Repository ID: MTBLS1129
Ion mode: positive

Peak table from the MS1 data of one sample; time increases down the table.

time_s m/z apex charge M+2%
371 318.618 8.7e3 - -
371 354.229 5.9e3 - -
371 665.260 5.8e3 1 -
371 576.279 5.2e3 - -
371 504.345 6.8e3 - -
371 618.245 6.0e3 - -
371 619.265 5.2e3 - -
372 90.507 1.2e4 - -
372 399.769 5.8e3 - -
373 332.330 8.7e3 1 -
373 141.983 1.4e4 - -
373 91.504 5.4e3 - -
373 272.933 5.4e3 - -
373 185.113 5.2e3 - -
373 165.988 5.0e3 - -
374 61.008 7.5e3 - -
374 398.324 6.5e3 1 -
374 239.661 5.6e3 - -
374 337.275 7.7e3 1 -
374 225.911 4.7e3 - -
374 139.987 3.9e4 - -
374 118.064 1.6e4 - -
374 359.190 8.5e3 - -
374 371.265 6.3e3 2 -
374 103.955 5.8e3 - -
374 341.179 4.4e3 - -
375 504.308 3.3e4 1 -
375 124.086 2.9e4 - -
375 285.221 8.4e3 1 -
375 343.223 4.4e3 - -
375 98.961 9.9e3 - -
375 642.363 4.7e3 1 -
375 796.541 1.5e4 1 -
375 327.231 9.0e3 1 -
375 630.308 7.2e3 - -
375 144.982 5.9e3 - -
376 291.253 2.6e4 1 -
376 538.249 1.8e4 1 -
376 336.308 1.7e4 - -
376 782.564 1.5e4 1 -
